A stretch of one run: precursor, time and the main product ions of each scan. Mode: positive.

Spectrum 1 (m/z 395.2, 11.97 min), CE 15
1) [81.1,801]
2) [99.0,981]
3) [101.1,846]
4) [107.1,918]
5) [179.0,999]
6) [199.1,585]
7) [231.1,558]
8) [293.2,612]
9) [299.2,955]
10) [347.9,603]

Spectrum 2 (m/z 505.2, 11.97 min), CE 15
1) [136.1,40]
2) [232.8,54]
3) [277.8,54]
4) [299.1,64]
5) [364.1,72]
6) [394.0,44]
7) [421.9,52]
8) [501.4,66]
9) [505.2,39]
10) [505.2,999]

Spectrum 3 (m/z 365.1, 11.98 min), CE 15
1) [105.1,287]
2) [115.2,190]
3) [142.0,159]
4) [167.4,337]
5) [209.1,153]
6) [286.0,219]
7) [324.0,128]
8) [324.3,162]
9) [365.1,999]
10) [365.2,322]

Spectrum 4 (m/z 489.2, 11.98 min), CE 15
1) [121.1,12]
2) [175.0,22]
3) [225.1,36]
4) [226.1,24]
5) [306.1,13]
6) [395.2,27]
7) [395.2,12]
8) [464.1,23]
9) [471.3,14]
10) [489.2,999]

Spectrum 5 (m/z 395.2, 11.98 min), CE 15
1) [99.0,999]
2) [101.1,115]
3) [125.0,126]
4) [171.1,119]
5) [179.0,166]
6) [199.1,387]
7) [226.1,192]
8) [233.8,120]
9) [283.3,119]
10) [395.3,119]

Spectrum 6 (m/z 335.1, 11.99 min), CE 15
1) [65.6,136]
2) [67.3,105]
3) [115.4,80]
4) [136.2,86]
5) [166.3,82]
6) [224.8,99]
7) [235.0,121]
8) [292.9,189]
9) [302.0,99]
10) [335.1,999]

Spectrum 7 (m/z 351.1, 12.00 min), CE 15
1) [116.0,212]
2) [136.9,195]
3) [164.9,999]
4) [196.0,566]
5) [218.1,300]
6) [254.9,248]
7) [263.9,195]
8) [295.9,230]
9) [309.2,398]
10) [334.1,300]

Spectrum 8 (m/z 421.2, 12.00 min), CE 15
1) [59.8,27]
2) [132.0,26]
3) [147.0,140]
4) [203.0,31]
5) [206.1,23]
6) [221.1,130]
7) [321.1,464]
8) [322.1,40]
9) [421.2,999]
10) [421.4,27]

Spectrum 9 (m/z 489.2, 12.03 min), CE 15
1) [86.9,221]
2) [121.1,354]
3) [133.1,147]
4) [147.1,182]
5) [233.2,447]
6) [277.2,207]
7) [359.2,403]
8) [360.2,259]
9) [471.3,370]
10) [489.2,999]

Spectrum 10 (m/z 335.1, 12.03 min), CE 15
1) [110.1,114]
2) [136.9,82]
3) [180.0,82]
4) [180.0,85]
5) [220.0,124]
6) [232.7,100]
7) [278.2,150]
8) [280.2,89]
9) [321.2,111]
10) [335.1,999]

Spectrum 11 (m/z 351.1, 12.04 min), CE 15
1) [122.1,495]
2) [126.0,445]
3) [154.1,999]
4) [157.1,504]
5) [251.0,415]
6) [252.2,415]
7) [255.0,455]
8) [264.2,514]
9) [267.0,485]
10) [337.7,554]

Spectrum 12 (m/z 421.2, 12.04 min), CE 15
1) [84.2,85]
2) [137.1,68]
3) [145.1,66]
4) [147.0,94]
5) [237.7,83]
6) [321.1,289]
7) [344.1,82]
8) [410.1,120]
9) [421.2,999]
10) [421.2,296]

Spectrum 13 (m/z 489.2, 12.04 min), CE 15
1) [77.0,71]
2) [121.1,138]
3) [122.1,90]
4) [233.2,93]
5) [234.2,166]
6) [277.2,102]
7) [359.2,180]
8) [471.3,129]
9) [472.3,93]
10) [489.2,999]

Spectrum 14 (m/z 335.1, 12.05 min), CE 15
1) [127.1,158]
2) [133.1,150]
3) [135.9,147]
4) [141.7,150]
5) [156.1,150]
6) [173.0,202]
7) [263.2,224]
8) [322.1,169]
9) [324.2,148]
10) [335.1,999]

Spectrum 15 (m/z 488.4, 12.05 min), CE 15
1) [89.1,375]
2) [121.1,999]
3) [133.1,292]
4) [274.1,383]
5) [278.2,385]
6) [307.3,284]
7) [315.8,284]
8) [359.2,490]
9) [360.2,490]
10) [483.7,419]

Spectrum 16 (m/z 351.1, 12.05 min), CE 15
1) [117.0,504]
2) [122.1,386]
3) [164.9,999]
4) [197.2,673]
5) [199.0,465]
6) [210.9,514]
7) [241.1,712]
8) [257.1,366]
9) [271.9,821]
10) [320.1,425]

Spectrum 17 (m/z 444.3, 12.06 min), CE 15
1) [89.1,395]
2) [121.1,970]
3) [165.1,274]
4) [178.1,184]
5) [209.1,466]
6) [233.2,246]
7) [234.2,293]
8) [278.2,405]
9) [315.2,999]
10) [427.3,303]

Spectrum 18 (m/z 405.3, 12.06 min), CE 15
1) [133.1,38]
2) [141.0,21]
3) [142.1,50]
4) [160.1,21]
5) [161.1,29]
6) [188.1,21]
7) [211.3,25]
8) [259.1,28]
9) [335.2,25]
10) [405.3,999]

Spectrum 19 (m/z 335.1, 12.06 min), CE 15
1) [81.1,90]
2) [120.0,96]
3) [121.0,88]
4) [151.1,115]
5) [196.0,115]
6) [249.1,124]
7) [295.0,149]
8) [318.2,134]
9) [335.1,999]
10) [335.1,527]

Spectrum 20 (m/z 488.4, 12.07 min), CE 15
1) [121.1,999]
2) [122.4,540]
3) [234.2,558]
4) [277.2,491]
5) [317.1,418]
6) [355.1,598]
7) [360.8,434]
8) [395.2,500]
9) [432.1,450]
10) [471.3,914]

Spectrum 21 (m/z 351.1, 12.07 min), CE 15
1) [111.1,694]
2) [147.0,317]
3) [163.7,329]
4) [165.4,423]
5) [175.0,458]
6) [179.1,353]
7) [207.1,540]
8) [267.0,341]
9) [295.3,764]
10) [351.2,999]

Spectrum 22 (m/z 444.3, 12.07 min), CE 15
1) [91.0,278]
2) [103.0,347]
3) [121.1,999]
4) [133.1,612]
5) [165.1,241]
6) [233.2,487]
7) [277.2,201]
8) [315.2,335]
9) [404.7,222]
10) [427.3,524]

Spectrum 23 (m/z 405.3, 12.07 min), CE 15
1) [111.0,25]
2) [123.1,36]
3) [144.9,26]
4) [275.2,21]
5) [297.2,37]
6) [361.7,64]
7) [370.6,31]
8) [401.7,28]
9) [405.2,27]
10) [405.3,999]

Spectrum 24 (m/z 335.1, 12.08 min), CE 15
1) [74.6,330]
2) [80.4,248]
3) [86.0,180]
4) [91.0,208]
5) [175.7,170]
6) [245.0,185]
7) [286.6,319]
8) [309.5,170]
9) [335.1,999]
10) [335.1,393]

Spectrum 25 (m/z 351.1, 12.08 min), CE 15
1) [162.0,484]
2) [164.9,415]
3) [200.3,361]
4) [209.1,807]
5) [219.2,999]
6) [231.9,330]
7) [232.8,599]
8) [298.5,300]
9) [304.6,377]
10) [350.8,453]

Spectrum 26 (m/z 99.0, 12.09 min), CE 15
1) [70.5,999]

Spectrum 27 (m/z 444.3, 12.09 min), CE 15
1) [77.0,498]
2) [89.1,320]
3) [93.0,410]
4) [93.1,546]
5) [121.1,498]
6) [248.5,415]
7) [315.2,999]
8) [316.2,688]
9) [427.3,908]
10) [444.4,534]

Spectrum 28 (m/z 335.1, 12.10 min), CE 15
1) [162.1,148]
2) [167.0,95]
3) [211.1,224]
4) [219.1,88]
5) [251.1,120]
6) [256.8,110]
7) [293.0,199]
8) [304.1,107]
9) [324.8,236]
10) [335.1,999]

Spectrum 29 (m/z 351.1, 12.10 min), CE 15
1) [87.0,330]
2) [141.1,352]
3) [164.9,999]
4) [219.9,447]
5) [233.6,409]
6) [253.9,695]
7) [254.9,380]
8) [273.8,466]
9) [305.2,438]
10) [351.2,295]

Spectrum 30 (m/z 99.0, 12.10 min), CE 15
1) [50.2,999]

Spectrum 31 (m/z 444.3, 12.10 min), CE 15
1) [91.0,649]
2) [121.1,842]
3) [135.1,999]
4) [277.2,856]
5) [315.2,414]
6) [317.1,720]
7) [320.2,657]
8) [328.9,342]
9) [384.1,371]
10) [444.4,325]

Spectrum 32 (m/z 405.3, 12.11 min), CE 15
1) [111.9,66]
2) [127.0,100]
3) [147.1,58]
4) [151.9,66]
5) [170.9,53]
6) [229.1,56]
7) [289.0,76]
8) [389.3,55]
9) [405.2,100]
10) [405.3,999]

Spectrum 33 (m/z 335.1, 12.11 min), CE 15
1) [61.7,558]
2) [75.8,387]
3) [96.1,218]
4) [166.6,228]
5) [198.7,309]
6) [243.3,335]
7) [280.1,354]
8) [306.8,254]
9) [335.1,999]
10) [335.4,302]

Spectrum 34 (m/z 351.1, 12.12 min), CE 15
1) [64.7,835]
2) [87.1,517]
3) [111.0,531]
4) [116.8,759]
5) [178.1,759]
6) [184.0,771]
7) [194.1,784]
8) [300.0,999]
9) [324.2,885]
10) [344.5,544]

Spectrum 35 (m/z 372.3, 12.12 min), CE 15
1) [78.3,354]
2) [85.0,296]
3) [102.6,383]
4) [119.3,354]
5) [129.1,407]
6) [179.0,361]
7) [204.2,430]
8) [218.1,441]
9) [219.1,244]
10) [372.3,999]

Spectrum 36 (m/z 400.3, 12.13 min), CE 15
1) [85.0,309]
2) [179.1,182]
3) [230.8,193]
4) [277.2,270]
5) [283.3,999]
6) [317.2,189]
7) [368.9,252]
8) [400.3,208]
9) [400.3,692]
10) [400.4,261]

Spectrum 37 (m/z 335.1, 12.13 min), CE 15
1) [79.0,258]
2) [152.1,394]
3) [175.2,258]
4) [193.1,442]
5) [204.8,265]
6) [225.2,279]
7) [234.8,999]
8) [292.1,170]
9) [298.3,265]
10) [335.1,677]

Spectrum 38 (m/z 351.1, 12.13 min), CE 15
1) [87.1,640]
2) [130.1,529]
3) [160.1,734]
4) [180.9,999]
5) [218.0,418]
6) [236.2,367]
7) [267.0,324]
8) [282.1,384]
9) [298.2,495]
10) [318.8,350]

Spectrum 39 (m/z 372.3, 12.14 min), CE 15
1) [73.0,189]
2) [85.0,405]
3) [115.0,310]
4) [137.0,474]
5) [188.9,336]
6) [214.3,267]
7) [285.3,185]
8) [335.1,198]
9) [360.9,211]
10) [372.3,999]

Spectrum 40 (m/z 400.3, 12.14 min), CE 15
1) [89.1,135]
2) [121.1,220]
3) [144.1,141]
4) [147.1,129]
5) [244.4,173]
6) [261.0,236]
7) [283.3,195]
8) [311.3,261]
9) [400.3,999]
10) [400.4,292]

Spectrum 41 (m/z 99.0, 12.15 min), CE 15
1) [66.9,999]
2) [98.6,307]

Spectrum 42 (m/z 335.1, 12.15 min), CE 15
1) [78.9,500]
2) [117.4,699]
3) [142.1,927]
4) [173.1,671]
5) [180.1,899]
6) [191.1,585]
7) [233.6,999]
8) [265.2,799]
9) [305.4,599]
10) [335.1,864]

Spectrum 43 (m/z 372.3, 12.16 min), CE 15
1) [79.0,155]
2) [85.0,523]
3) [120.1,179]
4) [170.1,162]
5) [176.8,138]
6) [179.0,261]
7) [187.1,317]
8) [237.1,165]
9) [262.1,151]
10) [372.3,999]

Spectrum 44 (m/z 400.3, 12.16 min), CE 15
1) [129.1,133]
2) [135.1,137]
3) [161.1,132]
4) [263.1,115]
5) [283.3,210]
6) [311.2,161]
7) [311.3,166]
8) [400.1,226]
9) [400.2,161]
10) [400.3,999]

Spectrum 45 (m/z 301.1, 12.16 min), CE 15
1) [101.0,280]
2) [104.1,249]
3) [143.1,302]
4) [172.9,280]
5) [178.0,453]
6) [254.3,280]
7) [270.1,468]
8) [301.1,702]
9) [301.1,999]
10) [301.2,310]

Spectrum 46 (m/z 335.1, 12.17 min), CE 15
1) [136.1,999]
2) [149.1,433]
3) [159.1,409]
4) [159.1,795]
5) [171.1,373]
6) [171.1,566]
7) [200.0,782]
8) [265.1,891]
9) [305.2,686]
10) [335.1,698]

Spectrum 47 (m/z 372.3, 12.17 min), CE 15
1) [85.0,294]
2) [97.1,344]
3) [179.0,339]
4) [197.0,239]
5) [215.1,233]
6) [260.0,355]
7) [265.2,272]
8) [295.1,250]
9) [372.2,394]
10) [372.3,999]

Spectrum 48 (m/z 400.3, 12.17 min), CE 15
1) [85.0,234]
2) [99.0,217]
3) [122.1,172]
4) [164.0,177]
5) [280.8,340]
6) [283.3,774]
7) [332.2,190]
8) [353.1,190]
9) [400.3,999]
10) [400.4,305]

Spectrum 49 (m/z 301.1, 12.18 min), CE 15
1) [51.6,216]
2) [56.8,123]
3) [62.9,159]
4) [78.9,125]
5) [99.7,202]
6) [106.5,142]
7) [155.8,137]
8) [215.1,221]
9) [272.8,185]
10) [301.1,999]

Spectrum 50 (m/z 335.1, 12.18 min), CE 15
1) [116.1,402]
2) [230.0,556]
3) [232.2,525]
4) [235.1,906]
5) [237.1,474]
6) [279.1,443]
7) [289.2,453]
8) [321.3,844]
9) [324.2,422]
10) [335.1,999]

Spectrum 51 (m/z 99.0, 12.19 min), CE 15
1) [87.5,999]

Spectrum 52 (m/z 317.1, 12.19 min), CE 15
1) [78.0,349]
2) [88.0,262]
3) [114.1,630]
4) [123.0,290]
5) [163.0,271]
6) [174.9,262]
7) [179.0,349]
8) [181.0,999]
9) [222.0,310]
10) [314.9,320]

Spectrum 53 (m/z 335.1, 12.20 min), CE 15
1) [119.1,540]
2) [161.1,513]
3) [169.1,306]
4) [190.9,261]
5) [201.0,450]
6) [254.1,639]
7) [271.2,297]
8) [321.1,279]
9) [335.1,999]
10) [335.2,378]

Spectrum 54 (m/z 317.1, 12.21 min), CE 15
1) [85.0,687]
2) [123.0,999]
3) [154.2,398]
4) [176.1,398]
5) [177.1,526]
6) [179.0,397]
7) [181.0,440]
8) [232.9,687]
9) [249.0,516]
10) [261.1,440]

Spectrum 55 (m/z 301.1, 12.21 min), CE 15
1) [53.9,523]
2) [82.1,704]
3) [139.8,540]
4) [191.8,598]
5) [203.9,639]
6) [213.2,806]
7) [227.1,623]
8) [241.0,615]
9) [269.0,523]
10) [301.1,999]

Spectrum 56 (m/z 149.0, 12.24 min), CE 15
1) [67.0,790]
2) [93.0,511]
3) [98.1,767]
4) [106.0,639]
5) [109.1,999]
6) [110.9,488]
7) [117.2,418]
8) [121.0,569]
9) [149.0,511]
10) [149.1,500]

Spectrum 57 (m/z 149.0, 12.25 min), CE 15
1) [93.0,305]
2) [123.0,491]
3) [135.1,999]
4) [149.0,711]

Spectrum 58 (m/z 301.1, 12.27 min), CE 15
1) [62.0,577]
2) [70.1,612]
3) [73.1,666]
4) [82.4,675]
5) [90.5,549]
6) [151.3,999]
7) [218.1,855]
8) [243.1,666]
9) [246.2,729]
10) [283.2,585]

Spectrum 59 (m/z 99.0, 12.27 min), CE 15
1) [76.6,999]

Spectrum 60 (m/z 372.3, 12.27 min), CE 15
1) [179.0,425]
2) [214.7,368]
3) [221.0,374]
4) [240.1,349]
5) [278.5,767]
6) [284.3,431]
7) [285.7,355]
8) [295.1,310]
9) [372.3,866]
10) [372.3,999]

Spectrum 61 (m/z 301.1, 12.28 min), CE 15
1) [121.1,524]
2) [126.7,475]
3) [142.1,512]
4) [156.9,512]
5) [169.9,674]
6) [171.9,562]
7) [171.9,887]
8) [193.0,587]
9) [215.1,999]
10) [283.2,462]

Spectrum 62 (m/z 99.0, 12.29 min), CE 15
1) [93.4,999]

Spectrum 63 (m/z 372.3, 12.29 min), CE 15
1) [75.0,206]
2) [137.0,266]
3) [143.1,201]
4) [220.5,211]
5) [239.1,201]
6) [283.3,186]
7) [313.2,251]
8) [337.6,306]
9) [372.2,146]
10) [372.3,999]

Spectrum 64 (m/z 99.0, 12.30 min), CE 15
1) [58.8,605]
2) [64.6,684]
3) [66.5,565]
4) [69.2,565]
5) [73.5,565]
6) [75.9,539]
7) [76.5,565]
8) [81.9,999]
9) [88.5,723]
10) [92.0,539]

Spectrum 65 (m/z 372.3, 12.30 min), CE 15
1) [68.9,457]
2) [151.0,637]
3) [160.1,743]
4) [195.0,441]
5) [278.5,653]
6) [311.2,792]
7) [313.2,490]
8) [324.0,474]
9) [372.3,920]
10) [372.3,999]

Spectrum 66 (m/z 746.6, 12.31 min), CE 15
1) [103.0,81]
2) [211.1,56]
3) [227.2,999]
4) [228.2,246]
5) [408.3,79]
6) [729.5,77]
7) [730.5,55]
8) [746.5,89]
9) [746.6,421]
10) [746.6,83]

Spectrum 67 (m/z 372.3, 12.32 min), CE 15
1) [85.0,568]
2) [111.1,758]
3) [152.0,448]
4) [165.1,749]
5) [195.0,999]
6) [219.1,517]
7) [231.8,698]
8) [250.0,405]
9) [283.3,836]
10) [372.3,982]

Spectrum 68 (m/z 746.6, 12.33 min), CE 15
1) [227.2,999]
2) [228.2,223]
3) [276.0,45]
4) [280.2,33]
5) [466.0,31]
6) [714.2,61]
7) [729.5,50]
8) [746.5,358]
9) [746.6,42]

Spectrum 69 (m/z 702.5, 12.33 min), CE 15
1) [227.2,999]
2) [227.3,43]
3) [228.2,203]
4) [258.7,43]
5) [434.6,44]
6) [520.9,43]
7) [622.5,44]
8) [685.5,57]
9) [702.5,42]
10) [702.5,199]

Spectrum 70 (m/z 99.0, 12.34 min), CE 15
1) [57.2,636]
2) [61.1,757]
3) [62.5,999]

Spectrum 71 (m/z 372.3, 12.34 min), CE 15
1) [111.0,430]
2) [144.1,295]
3) [145.1,436]
4) [146.0,258]
5) [254.0,356]
6) [255.2,350]
7) [289.1,626]
8) [309.7,301]
9) [372.3,999]
10) [372.3,663]

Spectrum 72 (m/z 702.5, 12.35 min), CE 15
1) [89.1,32]
2) [227.2,999]
3) [228.2,276]
4) [229.2,31]
5) [248.3,33]
6) [685.5,110]
7) [686.5,50]
8) [688.5,36]
9) [702.5,146]
10) [702.5,34]

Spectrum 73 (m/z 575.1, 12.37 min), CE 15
1) [168.0,50]
2) [203.1,39]
3) [215.0,78]
4) [231.0,71]
5) [405.0,66]
6) [419.1,51]
7) [463.1,63]
8) [481.1,81]
9) [517.3,42]
10) [575.1,999]

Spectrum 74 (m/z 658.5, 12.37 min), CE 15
1) [227.2,999]
2) [228.2,149]
3) [641.5,51]
4) [658.5,119]

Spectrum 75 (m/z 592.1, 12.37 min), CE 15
1) [405.0,33]
2) [419.1,49]
3) [481.1,41]
4) [575.1,999]
5) [576.1,341]
6) [577.1,61]
7) [577.1,57]

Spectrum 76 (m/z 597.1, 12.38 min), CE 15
1) [227.2,201]
2) [228.2,13]
3) [311.3,12]
4) [312.3,18]
5) [334.4,14]
6) [471.9,22]
7) [526.3,14]
8) [553.4,21]
9) [560.1,27]
10) [597.1,999]

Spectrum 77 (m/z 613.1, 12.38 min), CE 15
1) [227.2,999]
2) [228.2,135]
3) [597.4,35]
4) [613.1,226]

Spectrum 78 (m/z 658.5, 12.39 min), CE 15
1) [89.1,37]
2) [133.1,34]
3) [227.2,999]
4) [228.2,254]
5) [641.5,66]
6) [642.5,42]
7) [658.5,166]

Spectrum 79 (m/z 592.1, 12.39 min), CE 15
1) [419.1,41]
2) [481.1,31]
3) [575.1,999]
4) [576.1,346]
5) [577.1,91]

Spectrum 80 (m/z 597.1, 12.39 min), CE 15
1) [119.1,17]
2) [143.6,14]
3) [227.2,135]
4) [228.2,29]
5) [462.9,22]
6) [557.9,15]
7) [578.2,14]
8) [595.5,23]
9) [597.1,999]
10) [597.2,25]

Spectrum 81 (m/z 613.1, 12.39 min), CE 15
1) [227.2,999]
2) [228.2,187]
3) [597.4,108]
4) [613.1,191]

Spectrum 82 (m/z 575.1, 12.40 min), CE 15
1) [215.0,56]
2) [226.1,54]
3) [231.0,74]
4) [307.1,68]
5) [343.1,61]
6) [405.0,59]
7) [419.1,61]
8) [481.1,59]
9) [575.1,999]
10) [575.4,153]

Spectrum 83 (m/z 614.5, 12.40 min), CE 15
1) [227.2,999]
2) [228.2,124]
3) [597.4,50]
4) [614.5,148]

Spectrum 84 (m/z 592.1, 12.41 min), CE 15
1) [419.1,58]
2) [481.1,83]
3) [575.1,999]
4) [576.1,298]
5) [577.1,62]

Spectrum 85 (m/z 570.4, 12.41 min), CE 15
1) [227.2,999]
2) [228.2,263]
3) [570.4,34]

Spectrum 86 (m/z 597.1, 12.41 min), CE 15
1) [143.1,25]
2) [143.5,36]
3) [185.1,30]
4) [195.4,30]
5) [227.2,125]
6) [355.3,31]
7) [574.0,26]
8) [587.3,42]
9) [596.9,30]
10) [597.1,999]

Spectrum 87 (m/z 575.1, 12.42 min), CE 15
1) [215.0,38]
2) [302.1,45]
3) [343.1,44]
4) [419.1,37]
5) [420.1,42]
6) [463.1,41]
7) [481.1,37]
8) [482.1,45]
9) [575.1,999]
10) [575.4,160]

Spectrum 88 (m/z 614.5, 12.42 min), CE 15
1) [133.1,38]
2) [227.2,999]
3) [228.2,137]
4) [597.4,37]
5) [614.1,35]
6) [614.1,33]

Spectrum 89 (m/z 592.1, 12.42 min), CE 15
1) [325.1,37]
2) [419.1,36]
3) [481.1,57]
4) [575.1,999]
5) [576.1,440]
6) [577.1,63]

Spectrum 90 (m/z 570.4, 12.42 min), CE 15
1) [227.2,999]
2) [228.2,144]

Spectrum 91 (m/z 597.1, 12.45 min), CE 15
1) [84.0,70]
2) [100.0,95]
3) [118.2,75]
4) [184.7,114]
5) [227.2,281]
6) [312.3,73]
7) [395.7,67]
8) [469.4,67]
9) [556.9,89]
10) [597.1,999]

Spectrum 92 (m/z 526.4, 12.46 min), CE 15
1) [227.2,999]
2) [228.2,56]
3) [229.2,62]
4) [265.4,34]

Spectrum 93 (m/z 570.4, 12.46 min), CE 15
1) [145.2,42]
2) [156.7,48]
3) [227.2,999]
4) [228.1,45]
5) [228.2,113]
6) [228.2,64]
7) [228.6,39]
8) [245.7,36]
9) [365.2,46]
10) [453.6,60]

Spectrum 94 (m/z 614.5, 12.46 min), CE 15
1) [133.7,42]
2) [227.2,999]
3) [228.2,88]
4) [294.8,43]
5) [510.2,38]
6) [538.4,31]
7) [560.3,34]
8) [575.1,33]

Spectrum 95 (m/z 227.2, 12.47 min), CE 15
1) [71.1,234]
2) [128.1,213]
3) [143.1,172]
4) [145.1,193]
5) [150.1,286]
6) [182.2,245]
7) [207.1,156]
8) [227.1,245]
9) [227.2,999]
10) [227.2,910]

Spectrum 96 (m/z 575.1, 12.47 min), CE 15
1) [206.2,91]
2) [245.1,101]
3) [299.0,80]
4) [307.1,102]
5) [344.1,100]
6) [423.7,151]
7) [440.1,82]
8) [481.1,142]
9) [575.1,999]
10) [575.4,494]

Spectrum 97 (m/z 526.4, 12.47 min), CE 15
1) [227.2,999]
2) [228.2,124]
3) [264.1,31]

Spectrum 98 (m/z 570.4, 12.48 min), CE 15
1) [95.2,43]
2) [227.2,999]
3) [228.2,36]
4) [228.2,110]
5) [228.4,35]
6) [236.1,36]
7) [263.7,63]
8) [275.5,34]
9) [553.4,35]
10) [570.8,45]

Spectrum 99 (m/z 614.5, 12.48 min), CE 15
1) [89.1,129]
2) [166.7,60]
3) [227.2,999]
4) [228.2,230]
5) [329.2,48]
6) [333.3,122]
7) [372.2,49]
8) [597.4,71]
9) [598.4,90]
10) [614.5,79]

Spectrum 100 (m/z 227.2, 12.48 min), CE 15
1) [78.0,162]
2) [104.0,295]
3) [117.1,205]
4) [148.1,224]
5) [165.1,295]
6) [169.1,181]
7) [187.1,199]
8) [196.0,162]
9) [212.1,185]
10) [227.2,999]

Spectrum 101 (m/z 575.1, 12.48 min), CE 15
1) [147.1,49]
2) [152.1,84]
3) [249.0,68]
4) [264.1,48]
5) [277.0,55]
6) [369.0,72]
7) [402.0,52]
8) [408.2,92]
9) [419.1,116]
10) [575.1,999]

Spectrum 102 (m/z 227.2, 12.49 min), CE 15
1) [57.5,472]
2) [58.9,427]
3) [70.9,809]
4) [96.4,741]
5) [127.0,449]
6) [155.2,434]
7) [175.9,734]
8) [199.1,561]
9) [202.7,614]
10) [227.2,999]

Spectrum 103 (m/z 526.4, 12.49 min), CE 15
1) [183.5,89]
2) [224.2,77]
3) [227.2,999]
4) [228.2,119]
5) [229.1,51]
6) [242.7,67]
7) [258.8,72]
8) [375.4,51]
9) [405.0,56]
10) [440.2,63]

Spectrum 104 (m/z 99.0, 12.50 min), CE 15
1) [80.8,799]
2) [89.4,999]

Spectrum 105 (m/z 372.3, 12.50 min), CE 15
1) [123.3,432]
2) [135.1,440]
3) [171.0,371]
4) [181.1,699]
5) [186.1,621]
6) [187.1,613]
7) [217.1,544]
8) [267.0,794]
9) [283.3,518]
10) [372.3,999]

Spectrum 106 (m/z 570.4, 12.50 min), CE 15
1) [113.1,72]
2) [145.1,51]
3) [165.1,50]
4) [227.2,999]
5) [228.2,101]
6) [228.2,46]
7) [229.2,85]
8) [287.1,50]
9) [353.1,60]
10) [553.4,56]

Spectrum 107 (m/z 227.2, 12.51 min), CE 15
1) [81.1,960]
2) [82.3,711]
3) [132.1,596]
4) [133.1,577]
5) [137.1,596]
6) [146.1,749]
7) [171.1,999]
8) [171.2,980]
9) [188.1,538]
10) [215.5,577]

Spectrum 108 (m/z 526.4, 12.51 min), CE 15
1) [142.7,36]
2) [191.1,33]
3) [227.2,999]
4) [228.2,89]
5) [229.2,60]
6) [265.0,66]
7) [312.2,51]
8) [398.2,46]
9) [469.3,36]
10) [512.4,34]

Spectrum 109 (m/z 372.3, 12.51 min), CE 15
1) [83.0,333]
2) [83.2,361]
3) [85.0,619]
4) [119.1,335]
5) [129.1,302]
6) [129.1,328]
7) [179.0,696]
8) [224.9,302]
9) [283.3,506]
10) [372.3,999]

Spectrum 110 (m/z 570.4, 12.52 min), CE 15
1) [106.3,51]
2) [227.2,999]
3) [228.2,132]
4) [228.2,52]
5) [295.1,57]
6) [367.1,90]
7) [377.2,55]
8) [456.2,53]
9) [549.8,51]
10) [554.4,65]

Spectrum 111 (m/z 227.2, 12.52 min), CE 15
1) [51.2,506]
2) [71.6,881]
3) [72.1,534]
4) [76.9,597]
5) [81.9,623]
6) [119.0,999]
7) [133.5,493]
8) [197.2,541]
9) [227.2,527]
10) [227.4,513]

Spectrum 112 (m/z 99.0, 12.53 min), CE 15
1) [54.5,999]

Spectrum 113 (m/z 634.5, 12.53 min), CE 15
1) [147.1,321]
2) [247.2,666]
3) [291.2,285]
4) [315.2,293]
5) [464.1,241]
6) [479.5,285]
7) [617.4,999]
8) [619.5,293]
9) [634.4,226]
10) [634.5,259]

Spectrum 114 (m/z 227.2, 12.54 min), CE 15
1) [144.0,486]
2) [147.0,618]
3) [154.1,999]
4) [155.1,526]
5) [163.6,592]
6) [170.1,539]
7) [186.4,815]
8) [191.1,657]
9) [227.2,555]
10) [227.2,759]

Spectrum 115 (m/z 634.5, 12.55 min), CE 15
1) [119.0,308]
2) [247.2,684]
3) [248.2,431]
4) [274.2,308]
5) [291.2,530]
6) [343.6,394]
7) [352.4,555]
8) [506.3,345]
9) [617.4,750]
10) [634.5,999]

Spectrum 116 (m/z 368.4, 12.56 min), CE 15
1) [62.2,55]
2) [85.0,47]
3) [91.0,42]
4) [114.5,47]
5) [135.2,34]
6) [222.1,41]
7) [236.8,37]
8) [328.3,42]
9) [355.1,47]
10) [368.4,999]

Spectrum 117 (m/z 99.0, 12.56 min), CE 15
1) [69.6,999]
2) [84.7,459]
3) [92.4,597]
4) [93.0,575]

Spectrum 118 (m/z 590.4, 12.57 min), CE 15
1) [89.1,57]
2) [121.1,82]
3) [231.0,46]
4) [247.2,88]
5) [251.0,60]
6) [481.1,53]
7) [573.4,89]
8) [575.1,999]
9) [576.1,290]
10) [590.4,90]

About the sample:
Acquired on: Waters SYNAPT G2-S
